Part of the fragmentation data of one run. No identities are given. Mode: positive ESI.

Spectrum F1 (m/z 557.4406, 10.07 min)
{557.440 100; 554.870 7; 553.855 8; 541.864 9; 515.320 6; 512.410 6; 497.392 6; 456.662 7; 455.147 8; 430.300 7; 419.950 5; 398.192 5; 393.143 6; 313.161 9; 312.297 7; 302.182 7; 284.855 7; 284.831 8; 284.808 7; 239.099 7; 226.157 6; 210.916 6; 197.188 5; 175.043 6; 166.100 8; 158.966 6; 151.073 8; 87.040 6}

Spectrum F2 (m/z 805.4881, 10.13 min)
{732.416 16; 731.413 20; 727.462 15; 675.356 25; 675.338 38; 656.492 16; 581.233 28; 564.224 15; 563.234 15; 549.203 17; 545.367 14; 528.302 36; 527.296 100; 506.293 16; 472.247 34; 471.239 65; 417.181 23; 416.172 19; 415.173 100; 376.048 14; 324.197 15; 267.121 16; 242.278 31; 237.007 16; 202.114 14; 157.121 15; 149.060 18; 93.082 18}

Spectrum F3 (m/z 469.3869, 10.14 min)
{469.387 100; 467.320 5; 466.566 4; 466.425 3; 466.360 3; 436.295 4; 431.273 4; 429.319 2; 425.283 3; 420.296 3; 402.711 4; 402.204 4; 368.752 2; 329.156 2; 327.348 2; 284.807 2; 270.233 5; 270.165 4; 254.259 4; 242.207 5; 233.197 2; 222.103 6; 198.961 4; 182.998 3; 162.910 3; 154.081 5; 121.101 7; 86.117 4}

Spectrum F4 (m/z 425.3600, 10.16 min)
{425.360 100; 406.943 4; 385.462 4; 384.803 7; 381.294 5; 362.976 4; 357.144 3; 351.926 7; 329.087 7; 323.950 5; 313.270 7; 299.262 4; 278.824 7; 267.239 4; 227.204 4; 223.201 7; 221.159 5; 195.105 7; 194.054 5; 193.202 6; 184.888 5; 175.027 6; 160.017 5; 156.138 6; 137.138 5; 104.041 6; 86.097 7}

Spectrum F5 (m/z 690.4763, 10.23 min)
{690.472 39; 688.475 100; 687.459 27; 687.165 10; 630.499 11; 630.444 10; 552.510 15; 551.502 30; 550.491 31; 549.485 39; 528.755 10; 455.295 14; 423.256 9; 414.306 10; 311.257 16; 282.270 9; 239.239 10; 237.235 11; 233.173 11; 223.064 9; 215.163 12; 206.147 12; 190.901 9; 131.107 10; 117.090 16; 99.082 9; 87.044 11; 82.928 10}

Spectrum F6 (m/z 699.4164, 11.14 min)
{699.413 100; 653.540 7; 641.475 8; 629.529 8; 566.305 8; 561.476 11; 511.023 7; 492.940 8; 476.515 8; 468.732 8; 440.072 8; 440.035 9; 417.244 8; 371.236 9; 341.190 7; 340.955 7; 296.997 8; 280.266 9; 226.949 15; 208.885 8; 207.055 7; 205.157 7; 203.124 8; 186.127 7; 175.140 9; 129.122 9; 117.090 9; 97.098 9}

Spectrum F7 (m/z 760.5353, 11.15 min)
{758.017 47; 756.992 82; 701.895 40; 637.997 41; 595.409 46; 559.852 67; 422.012 44; 421.029 42; 354.724 59; 345.226 53; 322.720 40; 300.073 44; 293.198 44; 289.202 41; 287.185 44; 275.194 50; 266.186 45; 261.164 41; 235.157 47; 206.139 61; 195.001 68; 190.907 44; 187.129 63; 175.140 47; 157.120 100; 116.078 56; 99.081 52; 87.045 79}

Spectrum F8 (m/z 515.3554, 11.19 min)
{515.350 100; 513.502 32; 513.419 15; 511.484 15; 471.303 24; 469.341 14; 467.298 14; 411.500 17; 377.094 13; 372.162 18; 336.797 16; 312.996 20; 311.297 15; 286.091 13; 284.315 23; 284.292 14; 283.262 41; 282.869 18; 280.700 15; 273.256 17; 256.258 26; 230.769 14; 226.893 26; 184.983 16; 184.888 15; 178.068 14; 175.033 13; 132.989 16}

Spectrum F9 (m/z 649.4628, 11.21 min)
{649.462 80; 647.531 100; 647.445 45; 646.429 11; 645.419 8; 630.504 9; 629.679 9; 590.439 15; 589.438 24; 554.133 8; 537.342 18; 535.327 27; 533.446 22; 492.883 8; 476.315 9; 425.212 10; 391.293 15; 363.183 17; 343.205 8; 288.705 9; 248.152 8; 244.844 9; 216.924 9; 213.106 11; 213.074 61; 161.085 8; 137.067 71; 115.108 9}

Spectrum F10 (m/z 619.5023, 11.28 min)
{619.505 100; 617.409 22; 617.366 31; 616.581 36; 602.482 34; 601.490 21; 575.365 23; 505.420 26; 470.375 22; 463.284 20; 448.989 26; 437.205 17; 381.314 21; 370.927 22; 363.264 18; 351.301 21; 324.903 25; 274.038 19; 269.862 21; 248.996 18; 218.924 20; 211.037 24; 193.048 19; 176.070 19; 138.071 20; 137.070 40; 133.986 24; 128.955 22}

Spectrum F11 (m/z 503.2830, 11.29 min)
{503.284 100; 501.425 15; 500.252 12; 463.314 20; 457.280 59; 452.251 15; 433.315 15; 429.315 12; 399.236 13; 371.169 11; 341.199 12; 303.236 12; 297.027 11; 287.276 11; 258.016 13; 202.898 13; 184.888 11; 184.812 12; 176.149 11; 176.063 14; 174.053 12; 163.001 12; 162.069 17; 161.022 12; 152.008 16; 90.982 15; 89.060 18; 78.995 14}

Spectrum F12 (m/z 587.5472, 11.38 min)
{587.547 100; 585.480 5; 584.710 7; 567.439 5; 551.401 6; 547.296 6; 544.045 5; 539.488 6; 352.412 5; 318.311 6; 312.289 6; 312.040 6; 298.021 6; 295.169 6; 284.791 6; 278.914 6; 268.831 6; 258.122 6; 254.890 6; 218.930 5; 216.922 6; 177.013 8; 175.040 7; 159.967 6; 158.971 5; 149.015 7; 133.067 7; 128.953 6}

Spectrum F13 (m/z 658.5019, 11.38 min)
{658.500 100; 656.488 48; 655.959 14; 655.498 12; 627.508 12; 599.595 12; 588.524 12; 550.337 14; 547.380 16; 546.376 29; 545.357 12; 544.357 20; 487.265 13; 437.263 12; 417.304 13; 385.982 12; 361.043 12; 344.316 15; 292.219 12; 269.111 12; 264.112 13; 216.179 16; 208.963 12; 184.888 19; 179.064 26; 176.060 12; 168.075 12; 158.961 15}

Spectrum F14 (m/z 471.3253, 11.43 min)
{471.323 100; 469.385 6; 469.329 8; 432.337 6; 427.267 9; 413.257 8; 378.386 6; 366.855 15; 330.823 10; 304.316 5; 287.348 8; 287.171 7; 266.082 17; 251.069 14; 244.986 9; 237.180 15; 237.043 11; 226.951 9; 215.022 10; 206.883 8; 195.115 10; 184.890 8; 135.002 9; 134.022 12; 124.120 8}

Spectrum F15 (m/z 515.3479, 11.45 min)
{515.348 100; 513.521 11; 512.506 15; 461.225 12; 447.256 10; 415.413 9; 414.272 12; 399.230 9; 388.989 10; 355.225 9; 354.813 13; 333.119 15; 311.293 9; 284.288 24; 283.258 11; 256.258 11; 238.124 11; 219.025 10; 215.089 8; 209.025 13; 202.048 11; 197.997 12; 184.891 15; 180.109 9; 176.063 26; 162.045 9; 158.965 12; 90.972 12}

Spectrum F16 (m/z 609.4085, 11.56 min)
{593.523 28; 565.568 35; 485.829 28; 438.785 33; 424.265 30; 387.323 33; 382.299 30; 369.314 48; 356.293 33; 355.302 48; 351.873 27; 342.057 28; 338.274 36; 337.283 100; 327.337 44; 325.877 28; 316.985 34; 309.330 28; 286.961 31; 283.281 28; 258.162 30; 244.166 32; 236.927 30; 227.194 32; 175.145 30; 159.074 33; 115.084 54; 87.044 34}

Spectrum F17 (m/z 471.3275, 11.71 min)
{471.328 100; 469.414 12; 469.377 10; 455.508 10; 440.107 9; 427.303 10; 427.255 10; 425.332 10; 413.235 8; 402.245 9; 371.234 9; 371.188 7; 356.168 10; 347.025 8; 287.181 11}

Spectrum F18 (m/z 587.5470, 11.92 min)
{587.548 100; 585.589 8; 576.781 8; 565.384 9; 559.397 9; 553.353 10; 537.642 8; 530.402 8; 520.309 8; 492.985 10; 481.986 8; 475.325 10; 474.310 10; 462.021 8; 455.732 8; 404.488 9; 359.959 8; 334.969 8; 314.890 8; 282.160 8; 226.949 22; 222.978 8; 176.063 13; 158.962 8; 134.020 10; 122.989 8; 118.096 11; 87.042 8}

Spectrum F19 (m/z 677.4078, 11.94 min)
{677.407 100; 675.489 14; 675.419 16; 674.532 14; 641.482 12; 496.261 10; 475.007 10; 467.193 10; 462.910 11; 417.245 11; 387.236 11; 375.940 9; 326.776 10; 302.005 11; 298.965 10; 287.973 10; 249.941 13; 226.943 9; 218.074 11; 216.919 9; 210.050 11; 185.128 13; 176.070 9; 175.032 21; 171.109 11; 171.029 11; 135.023 11; 135.002 10}

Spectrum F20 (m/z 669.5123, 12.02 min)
{669.508 100; 632.404 15; 603.419 13; 584.400 16; 502.990 12; 452.303 12; 414.277 18; 413.969 13; 413.274 60; 397.881 12; 391.290 16; 326.929 13; 312.028 12; 311.165 12; 299.081 14; 283.261 20; 272.978 15; 230.988 13; 226.946 20; 210.046 16; 200.964 19; 177.065 12; 176.071 15; 176.035 13; 158.961 24; 140.902 12; 90.978 18; 87.045 12}

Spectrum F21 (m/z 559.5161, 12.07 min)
{559.513 100; 557.400 13; 541.427 11; 539.588 13; 515.323 22; 499.223 12; 357.132 13; 352.843 12; 319.127 14; 284.812 12; 282.271 12; 271.057 12; 263.999 14; 252.881 12; 247.051 14; 244.853 11; 241.094 14; 232.056 11; 230.980 13; 226.950 12; 200.945 15; 190.970 11; 162.055 12; 161.022 15; 158.965 22; 139.070 11; 135.000 11; 132.098 17}

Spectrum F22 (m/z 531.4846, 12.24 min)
{531.484 100; 529.356 9; 529.139 8; 491.799 9; 471.310 8; 430.282 9; 381.798 8; 375.193 8; 352.964 11; 320.183 11; 314.171 11; 305.278 9; 298.972 9; 298.193 8; 297.935 8; 269.822 7; 252.875 11; 232.990 12; 226.955 9; 208.899 8; 176.059 11; 162.050 10; 158.965 14; 153.012 8; 135.016 9; 109.027 8; 90.976 18; 82.946 8}

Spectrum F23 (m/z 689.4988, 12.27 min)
{689.496 100; 687.501 13; 687.437 13; 686.456 21; 667.467 11; 620.978 11; 578.379 14; 577.379 36; 523.482 12; 475.152 14; 451.094 12; 447.281 10; 437.198 11; 419.927 13; 353.331 14; 284.939 11; 253.104 10; 241.154 12; 228.156 11; 226.946 22; 216.924 11; 195.070 19; 178.073 10; 169.052 10; 150.098 12; 124.121 12; 124.088 14; 117.056 15}

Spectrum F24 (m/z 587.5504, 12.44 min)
{587.549 100; 585.461 13; 584.423 11; 553.392 14; 505.043 11; 437.680 13; 422.946 9; 391.816 11; 325.319 13; 312.300 10; 296.185 10; 284.285 10; 266.947 10; 260.927 12; 226.950 11; 226.878 13; 216.926 12; 208.891 11; 192.915 14; 190.979 14; 182.893 11; 177.069 12; 172.034 9; 169.000 14; 158.965 27; 158.032 13; 90.975 16; 80.947 14}

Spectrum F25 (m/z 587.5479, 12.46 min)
{587.551 100; 585.696 12; 584.162 13; 578.574 10; 569.766 11; 543.359 11; 531.395 13; 519.395 9; 518.317 9; 516.332 12; 460.327 14; 458.184 11; 453.922 10; 349.128 10; 337.153 10; 332.954 9; 316.868 9; 283.270 10; 275.007 14; 226.953 10; 216.919 11; 200.873 12; 188.896 9; 176.062 12; 158.965 15; 134.986 9; 132.989 9; 130.157 11}

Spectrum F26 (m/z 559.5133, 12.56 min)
{559.514 100; 548.843 11; 516.313 10; 515.313 12; 451.378 13; 448.662 11; 430.289 11; 408.161 11; 406.439 13; 399.238 9; 351.046 13; 288.150 11; 284.816 14; 250.899 11; 246.067 13; 226.955 15; 222.971 10; 218.920 10; 217.927 10; 216.922 11; 189.013 9; 175.031 12; 162.012 9; 160.042 10; 143.048 13; 137.007 12; 90.978 14; 82.940 11}

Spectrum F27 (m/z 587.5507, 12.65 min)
{587.546 100; 585.585 7; 566.553 7; 564.974 6; 546.970 6; 517.828 6; 484.999 5; 469.319 5; 459.318 7; 385.174 8; 363.188 6; 322.964 7; 299.113 6; 297.075 6; 246.171 6; 245.847 7; 243.016 8; 226.979 7; 226.952 8; 216.924 6; 214.132 8; 169.048 9; 158.019 7; 121.002 6; 120.987 8; 116.091 9; 115.087 7; 74.939 7}

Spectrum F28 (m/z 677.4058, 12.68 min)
{677.405 100; 675.535 28; 675.408 11; 666.657 9; 652.449 10; 641.494 12; 641.463 10; 640.400 12; 586.537 9; 567.622 10; 511.549 9; 510.551 13; 494.955 9; 482.549 10; 471.452 11; 409.866 9; 383.003 12; 324.895 11; 288.945 9; 270.976 20; 242.281 12; 226.956 11; 203.938 9; 192.920 12; 191.025 9; 184.893 10; 158.966 13; 157.088 9}

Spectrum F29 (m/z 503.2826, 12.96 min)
{503.279 100; 501.345 13; 459.163 14; 458.277 13; 457.277 26; 443.332 9; 416.234 9; 399.235 9; 371.163 11; 351.140 9; 346.765 10; 334.984 11; 310.020 9; 285.076 13; 252.891 10; 216.919 9; 216.852 9; 215.239 10; 200.070 11; 186.891 14; 179.103 9; 176.064 21; 175.035 14; 162.053 15; 135.113 14; 134.999 13; 134.015 9; 128.951 14}

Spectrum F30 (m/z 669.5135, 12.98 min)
{669.510 100; 667.782 16; 667.443 43; 667.112 30; 647.790 30; 647.431 20; 646.918 16; 619.202 18; 553.371 17; 537.377 19; 495.384 17; 466.333 16; 414.270 25; 413.269 46; 302.222 19; 297.280 17; 255.169 16; 236.976 22; 226.950 29; 203.121 16; 175.035 18; 163.001 18; 162.050 18; 159.967 18; 159.196 16; 134.997 17; 90.976 19; 87.057 17}

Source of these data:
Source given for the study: Homo sapiens
Mass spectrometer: maXis
Preparation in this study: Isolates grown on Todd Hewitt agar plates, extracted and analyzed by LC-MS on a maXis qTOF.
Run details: material: clinical isolate from cystic fibrosis patient; medium: Todd Hewitt agar
Dataset: CF Strains Todd Hewitt Agar
